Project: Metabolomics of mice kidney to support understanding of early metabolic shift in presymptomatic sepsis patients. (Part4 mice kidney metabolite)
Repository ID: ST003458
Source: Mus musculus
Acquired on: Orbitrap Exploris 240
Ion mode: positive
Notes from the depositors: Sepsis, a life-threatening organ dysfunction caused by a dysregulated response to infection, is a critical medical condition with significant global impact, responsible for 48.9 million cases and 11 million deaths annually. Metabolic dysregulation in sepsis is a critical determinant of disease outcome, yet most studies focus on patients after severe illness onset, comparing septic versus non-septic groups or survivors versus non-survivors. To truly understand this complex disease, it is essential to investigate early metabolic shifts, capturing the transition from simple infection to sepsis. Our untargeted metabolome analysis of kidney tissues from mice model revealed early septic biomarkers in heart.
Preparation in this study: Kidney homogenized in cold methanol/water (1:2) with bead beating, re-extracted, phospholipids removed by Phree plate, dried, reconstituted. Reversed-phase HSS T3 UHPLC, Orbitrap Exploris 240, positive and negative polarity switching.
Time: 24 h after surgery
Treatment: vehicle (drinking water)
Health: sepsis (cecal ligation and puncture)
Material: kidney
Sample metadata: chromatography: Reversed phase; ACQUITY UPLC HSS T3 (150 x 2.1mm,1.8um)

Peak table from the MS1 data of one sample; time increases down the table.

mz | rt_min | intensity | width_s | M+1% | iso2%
620.807 | 6.18 | 5.0e5 | 3 | - | -
134.081 | 6.18 | 4.6e5 | 3 | - | -
861.421 | 6.18 | 3.9e5 | 3 | - | -
201.123 | 6.18 | 3.8e5 | 3 | - | -
475.251 | 6.19 | 1.2e6 | 3 | - | -
497.233 | 6.19 | 1.1e6 | 3 | - | -
117.055 | 6.19 | 9.5e5 | 4 | - | -
192.069 | 6.19 | 6.0e5 | 3 | - | -
144.065 | 6.19 | 5.7e5 | 3 | - | -
473.241 | 6.19 | 5.3e5 | 3 | - | -
434.257 | 6.19 | 4.1e5 | 3 | - | -
820.772 | 6.19 | 3.7e5 | 3 | - | -
209.138 | 6.19 | 3.3e5 | 2 | - | -
421.764 | 6.20 | 2.8e6 | 3 | 35 | -
382.227 | 6.20 | 1.8e6 | 4 | 38 | -
259.105 | 6.20 | 1.7e6 | 3 | - | -
594.846 | 6.20 | 1.6e6 | 3 | 70 | -
439.267 | 6.20 | 1.2e6 | 3 | - | -
214.107 | 6.20 | 1.2e6 | 3 | - | -
410.719 | 6.20 | 9.6e5 | 3 | - | -
304.187 | 6.20 | 8.3e5 | 5 | - | -
732.373 | 6.20 | 7.8e5 | 3 | 107 | -
326.169 | 6.20 | 7.7e5 | 3 | - | -
249.123 | 6.20 | 7.5e5 | 3 | - | -
393.727 | 6.20 | 6.9e5 | 5 | - | -
294.145 | 6.20 | 6.7e5 | 3 | - | -
446.233 | 6.20 | 5.5e5 | 3 | - | -
444.318 | 6.20 | 4.9e5 | 3 | - | -
533.261 | 6.20 | 4.9e5 | 2 | - | -
236.089 | 6.20 | 4.3e5 | 4 | - | -
120.081 | 6.20 | 4.1e5 | 3 | - | -
305.090 | 6.20 | 4.0e5 | 3 | - | -
375.224 | 6.20 | 3.7e5 | 6 | - | -
432.245 | 6.20 | 3.3e5 | 3 | - | -
407.266 | 6.20 | 3.2e5 | 3 | - | -
593.345 | 6.21 | 2.0e6 | 3 | 95 | -
379.877 | 6.21 | 1.8e6 | 3 | 71 | -
243.134 | 6.21 | 1.5e6 | 3 | - | -
772.866 | 6.21 | 1.4e6 | 3 | 81 | -
692.918 | 6.21 | 1.3e6 | 3 | 73 | -
